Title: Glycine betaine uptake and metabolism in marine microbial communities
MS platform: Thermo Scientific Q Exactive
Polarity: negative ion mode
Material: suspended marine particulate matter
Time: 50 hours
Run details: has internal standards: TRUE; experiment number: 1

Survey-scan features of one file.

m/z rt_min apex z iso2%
107.024 16.69 5.3e5 - -
93.008 16.69 2.4e5 - -
173.046 16.69 2.3e5 - -
173.082 16.69 2.0e5 - -
146.035 16.69 1.7e5 - -
89.013 16.69 1.5e5 - -
100.039 16.69 1.4e5 - -
96.055 16.69 1.3e5 - -
123.019 16.69 1.2e5 - -
61.017 16.71 5.0e5 - -
76.987 16.72 2.7e5 - -
185.082 16.72 1.5e5 - -
178.062 16.72 1.4e5 - -
196.062 16.72 9.9e4 - -
128.034 16.72 9.4e4 - -
227.889 16.74 2.2e5 - -
133.040 16.74 1.8e5 - -
253.902 16.74 1.1e5 - -
107.037 16.75 1.4e5 - -
191.093 16.75 1.0e5 - -
68.013 16.77 8.9e5 - -
82.029 16.77 5.7e5 - -
76.003 16.77 3.4e5 - -
69.008 16.77 2.4e5 - -
67.029 16.77 2.4e5 - -
72.008 16.77 2.1e5 - -
166.061 16.77 2.0e5 - -
72.992 16.77 1.8e5 - -
138.030 16.77 1.7e5 - -
201.078 16.77 1.6e5 - -
108.055 16.77 1.6e5 - -
133.059 16.77 1.4e5 - -
188.057 16.77 1.2e5 - -
104.024 16.77 1.0e5 - -
112.998 16.79 1.9e5 - -
108.019 16.80 5.0e5 - -
149.046 16.80 3.1e5 - -
187.062 16.80 3.1e5 - -
161.046 16.80 2.8e5 - -
116.024 16.80 2.4e5 - -
184.062 16.80 2.3e5 - -
152.046 16.80 2.2e5 - -
160.062 16.80 2.0e5 - -
158.046 16.80 1.5e5 - -
140.045 16.80 1.5e5 - -
123.901 16.80 1.4e5 - -
94.029 16.80 1.3e5 - -
84.019 16.80 1.3e5 - -
193.072 16.80 1.3e5 - -
100.003 16.80 1.3e5 - -
135.066 16.80 1.3e5 - -
108.038 16.80 1.1e5 - -
65.997 16.82 2.8e5 - -
338.896 16.82 1.0e5 - -
60.870 16.85 7.5e5 - -
134.071 16.85 1.7e5 - -
60.967 16.86 4.5e5 - -
246.930 16.86 2.0e5 - -
114.935 16.86 1.5e5 - -
339.904 16.86 1.3e5 - -
272.924 16.88 1.3e5 - -
101.023 16.88 1.3e5 - -
227.891 16.93 2.1e5 - -
159.067 16.94 8.1e5 - -
90.008 16.94 6.0e5 - -
93.008 16.94 3.8e5 - -
205.073 16.94 1.3e5 - -
203.093 16.94 1.2e5 - -
60.870 16.99 7.3e5 - -
61.027 16.99 3.5e5 - -
213.073 16.99 1.5e5 - -
256.947 17.00 9.9e4 - -
61.027 17.02 3.0e5 - -
117.018 17.02 1.4e5 - -
244.903 17.02 1.2e5 - -
61.016 17.04 7.6e5 - -
198.078 17.05 3.1e5 - -
116.024 17.05 3.0e5 - -
213.089 17.05 1.9e5 - -
191.057 17.05 1.8e5 - -
165.077 17.05 1.6e5 - -
133.059 17.05 1.6e5 - -
135.030 17.05 1.1e5 - -
265.910 17.07 1.9e5 - -
131.035 17.08 9.4e5 - -
227.888 17.08 1.9e5 - -
134.981 17.08 1.1e5 - -
191.093 17.08 1.0e5 - -
138.066 17.10 4.0e5 - -
67.029 17.10 2.0e5 - -
80.010 17.10 1.9e5 - -
174.066 17.10 1.6e5 - -
139.050 17.10 1.3e5 - -
142.040 17.10 1.2e5 - -
178.061 17.10 1.2e5 - -
138.030 17.10 1.1e5 - -
80.916 17.10 9.4e4 - -
94.003 17.12 1.7e5 - -
101.034 17.12 1.3e5 - -
214.080 17.13 2.1e5 - -
96.959 17.15 5.1e5 - -
204.089 17.15 9.7e4 - -
69.008 17.16 2.4e5 - -
76.987 17.16 1.7e5 - -
134.071 17.16 1.3e5 - -
108.019 17.18 3.4e5 - -
135.055 17.18 1.7e5 - -
60.978 17.18 1.6e5 - -
84.019 17.18 1.1e5 - -
113.034 17.19 1.6e5 - -
61.998 17.23 2.1e5 - -
92.049 17.23 1.9e5 - -
135.944 17.23 1.9e5 - -
61.037 17.23 1.5e5 - -
94.992 17.23 1.1e5 - -
141.000 17.23 8.9e4 - -
61.004 17.24 5.8e5 - -
110.043 17.24 1.7e5 - -
114.935 17.26 1.7e5 - -
166.053 17.27 1.5e5 - -
157.011 17.27 1.2e5 - -
227.890 17.29 2.2e5 - -
165.018 17.29 1.7e5 - -
142.040 17.30 1.6e5 - -
147.067 17.32 4.0e5 - -
60.957 17.32 2.5e5 - -
100.003 17.33 1.4e5 - -
256.911 17.35 1.9e5 - -
200.094 17.35 1.5e5 - -
85.028 17.35 9.8e4 - -
253.902 17.37 1.5e5 - -
129.091 17.37 1.4e5 - -
60.870 17.38 7.7e5 - -
112.998 17.38 1.4e5 - -
82.029 17.40 8.0e5 - -
173.082 17.40 2.8e5 - -
123.901 17.40 1.7e5 - -
82.040 17.41 8.2e5 - -
150.066 17.41 7.3e5 - -
107.024 17.41 6.9e5 - -
95.024 17.41 6.7e5 - -
110.035 17.41 6.6e5 - -
107.043 17.41 6.0e5 - -
65.997 17.41 5.6e5 - -
124.050 17.41 5.4e5 - -
111.055 17.41 5.2e5 - -
111.019 17.41 4.8e5 - -
138.066 17.41 4.7e5 - -
121.039 17.41 4.7e5 - -
99.019 17.41 4.5e5 - -
76.987 17.41 4.4e5 - -
67.029 17.41 4.0e5 - -
69.008 17.41 4.0e5 - -
146.071 17.41 3.0e5 - -
152.046 17.41 2.8e5 - -
140.045 17.41 2.8e5 - -
164.046 17.41 2.8e5 - -
84.019 17.41 2.7e5 - -
139.050 17.41 2.5e5 - -
113.034 17.41 2.5e5 - -
96.055 17.41 2.3e5 - -
94.029 17.41 2.0e5 - -
72.992 17.41 1.9e5 - -
127.050 17.41 1.8e5 - -
193.072 17.41 1.8e5 - -
154.061 17.41 1.6e5 - -
191.093 17.41 1.6e5 - -
229.084 17.41 1.0e5 - -
90.008 17.43 8.4e5 - -
61.016 17.43 7.6e5 - -
93.008 17.43 6.6e5 - -
89.013 17.43 2.7e5 - -
63.999 17.43 1.5e5 - -
76.969 17.43 1.1e5 - -
174.078 17.44 1.4e5 - -
165.018 17.44 1.2e5 - -
129.029 17.44 1.0e5 - -
236.915 17.44 9.9e4 - -
190.974 17.46 1.3e5 - -
134.981 17.46 1.2e5 - -
120.056 17.48 9.6e5 - -
89.023 17.48 1.4e5 - -
272.924 17.48 1.3e5 - -
81.045 17.49 6.7e5 - -
108.019 17.49 6.4e5 - -
178.061 17.49 2.7e5 - -
164.082 17.49 1.8e5 - -
100.039 17.49 1.8e5 - -
176.046 17.49 1.5e5 - -
158.046 17.49 1.4e5 - -
256.911 17.49 1.4e5 - -
162.078 17.49 1.3e5 - -
157.051 17.52 9.0e5 - -
105.045 17.52 8.8e5 - -
175.062 17.52 8.1e5 - -
159.067 17.52 7.8e5 - -
171.067 17.52 7.8e5 - -
133.051 17.52 7.8e5 - -
123.055 17.52 6.8e5 - -
186.078 17.52 6.5e5 - -
162.066 17.52 6.4e5 - -
189.077 17.52 6.2e5 - -
149.046 17.52 6.0e5 - -
121.040 17.52 6.0e5 - -
160.051 17.52 4.5e5 - -
116.024 17.52 4.4e5 - -
202.073 17.52 4.4e5 - -
173.046 17.52 4.3e5 - -
187.062 17.52 4.3e5 - -
146.035 17.52 4.2e5 - -
97.039 17.52 4.1e5 - -
201.078 17.52 4.1e5 - -
119.024 17.52 4.1e5 - -
216.089 17.52 4.1e5 - -
161.046 17.52 4.0e5 - -
137.035 17.52 3.9e5 - -
228.089 17.52 3.8e5 - -
133.040 17.52 3.8e5 - -
190.073 17.52 3.5e5 - -
150.030 17.52 3.2e5 - -
166.061 17.52 2.6e5 - -
135.055 17.52 2.4e5 - -
174.067 17.52 2.4e5 - -
205.073 17.52 2.3e5 - -
191.057 17.52 2.2e5 - -
142.040 17.52 2.1e5 - -
210.078 17.52 2.1e5 - -
119.060 17.52 2.1e5 - -
165.077 17.52 1.9e5 - -
123.019 17.52 1.9e5 - -
188.057 17.52 1.8e5 - -
185.082 17.52 1.8e5 - -
156.056 17.52 1.7e5 - -
158.035 17.52 1.7e5 - -
160.062 17.52 1.7e5 - -
200.057 17.52 1.7e5 - -
98.035 17.52 1.7e5 - -
179.057 17.52 1.6e5 - -
204.089 17.52 1.5e5 - -
196.062 17.52 1.4e5 - -
220.084 17.52 1.3e5 - -
158.071 17.52 1.3e5 - -
112.039 17.52 1.2e5 - -
61.017 17.54 8.8e5 - -
110.024 17.55 1.3e5 - -
61.007 17.57 2.2e5 - -
80.010 17.59 1.7e5 - -
61.037 17.59 1.4e5 - -
214.933 17.59 1.2e5 - -
105.935 17.59 8.6e4 - -
60.977 17.60 1.6e5 - -
107.037 17.60 1.4e5 - -
123.901 17.63 1.1e5 - -
61.001 17.65 8.1e5 - -
60.870 17.66 7.4e5 - -
222.914 17.66 1.6e5 - -
90.008 17.68 7.4e5 - -
108.019 17.68 6.1e5 - -
133.051 17.68 5.9e5 - -
110.035 17.68 5.0e5 - -
99.019 17.68 4.2e5 - -
177.077 17.68 3.8e5 - -
76.003 17.68 3.2e5 - -
144.056 17.68 3.1e5 - -
117.019 17.68 2.0e5 - -
225.089 17.68 1.8e5 - -
191.093 17.68 1.5e5 - -
178.061 17.68 1.5e5 - -
196.062 17.68 1.4e5 - -
101.023 17.68 1.3e5 - -
115.014 17.68 1.2e5 - -
166.053 17.68 9.8e4 - -
146.071 17.70 2.4e5 - -
227.891 17.70 2.2e5 - -
185.082 17.70 1.7e5 - -
203.093 17.70 1.3e5 - -
578.789 17.70 9.7e4 - -
265.910 17.71 1.7e5 - -
245.914 17.71 1.3e5 - -
183.067 17.73 1.7e5 - -
165.018 17.73 1.5e5 - -
115.029 17.73 9.8e4 - -
227.889 17.74 2.0e5 - -
188.954 17.76 2.4e5 - -
76.969 17.76 1.2e5 - -
157.011 17.76 9.5e4 - -
61.017 17.77 8.3e5 - -
61.036 17.77 2.6e5 - -
61.017 17.79 8.4e5 - -
213.073 17.79 1.7e5 - -
61.114 17.82 8.0e5 - -
272.924 17.82 1.5e5 - -
123.901 17.82 1.1e5 - -
100.003 17.85 1.3e5 - -
134.981 17.85 1.3e5 - -
129.055 17.85 7.8e4 - -
61.004 17.87 5.9e5 - -
61.005 17.87 2.7e5 - -
124.050 17.88 4.5e5 - -
110.035 17.88 4.1e5 - -
60.957 17.88 3.1e5 - -
152.046 17.88 2.4e5 - -
96.008 17.88 1.7e5 - -
150.030 17.88 1.6e5 - -
112.998 17.88 1.6e5 - -
88.003 17.88 1.4e5 - -
92.024 17.90 8.0e5 - -
82.029 17.90 7.6e5 - -
107.024 17.90 5.6e5 - -
100.039 17.90 1.6e5 - -
128.034 17.90 1.2e5 - -
171.067 17.92 6.6e5 - -
118.040 17.92 6.2e5 - -
133.051 17.92 5.9e5 - -
159.067 17.92 5.4e5 - -
107.043 17.92 4.3e5 - -
189.077 17.92 4.1e5 - -
175.062 17.92 4.0e5 - -
225.089 17.92 1.5e5 - -
176.046 17.92 1.3e5 - -
139.050 17.92 1.1e5 - -
239.105 17.92 9.5e4 - -
131.035 17.93 7.8e5 - -
157.051 17.93 5.9e5 - -
187.062 17.93 3.0e5 - -
256.911 17.93 2.2e5 - -
164.046 17.93 2.0e5 - -
216.089 17.93 2.0e5 - -
201.078 17.93 1.7e5 - -
122.035 17.95 7.7e5 - -
90.009 17.95 6.3e5 - -
93.008 17.95 5.8e5 - -
130.040 17.95 5.8e5 - -
210.078 17.95 2.0e5 - -
89.013 17.95 1.8e5 - -
160.062 17.95 1.4e5 - -
158.046 17.95 1.3e5 - -
159.030 17.95 7.7e4 - -
69.008 17.98 2.8e5 - -
61.027 17.98 2.8e5 - -
76.003 17.98 2.2e5 - -
120.019 17.98 1.4e5 - -
161.082 17.98 1.4e5 - -
151.050 17.98 1.3e5 - -
203.093 17.98 1.1e5 - -
80.010 17.99 1.2e5 - -
203.928 17.99 7.8e4 - -
136.051 18.01 9.2e5 - -
66.008 18.01 8.6e5 - -
108.019 18.01 5.2e5 - -
95.024 18.01 4.9e5 - -
65.997 18.01 4.8e5 - -
138.066 18.01 4.0e5 - -
125.034 18.01 3.6e5 - -
337.906 18.01 3.4e5 - -
173.082 18.01 2.5e5 - -
94.029 18.01 2.1e5 - -
113.034 18.01 2.1e5 - -
134.071 18.01 1.9e5 - -
123.019 18.01 1.9e5 - -
96.055 18.01 1.8e5 - -
205.073 18.01 1.8e5 - -
138.030 18.01 1.7e5 - -
140.045 18.01 1.6e5 - -
184.062 18.01 1.6e5 - -
114.935 18.01 1.2e5 - -
119.060 18.01 1.0e5 - -
101.023 18.01 9.4e4 - -
204.089 18.01 9.3e4 - -
148.051 18.03 7.3e5 - -
178.061 18.04 1.3e5 - -
100.003 18.06 1.1e5 - -
166.053 18.07 1.2e5 - -
133.040 18.09 1.8e5 - -
89.013 18.09 1.5e5 - -
61.009 18.09 1.4e5 - -
108.055 18.09 1.3e5 - -
304.920 18.09 1.1e5 - -
141.000 18.09 8.0e4 - -
214.080 18.12 1.7e5 - -
114.935 18.13 1.5e5 - -
227.892 18.13 1.3e5 - -
133.984 18.13 9.8e4 - -
61.036 18.15 2.0e5 - -
265.910 18.15 1.5e5 - -
60.980 18.18 2.0e5 - -
134.981 18.18 1.1e5 - -
129.091 18.20 1.6e5 - -
60.870 18.23 6.3e5 - -
203.928 18.23 1.2e5 - -
191.093 18.23 8.8e4 - -
61.036 18.24 1.7e5 - -
214.080 18.26 1.8e5 - -
232.924 18.26 9.0e4 - -
255.100 18.26 7.3e4 - -
60.870 18.28 6.5e5 - -
118.040 18.28 4.4e5 - -
253.902 18.28 1.8e5 - -
101.023 18.28 1.4e5 - -
65.013 18.29 8.3e5 - -
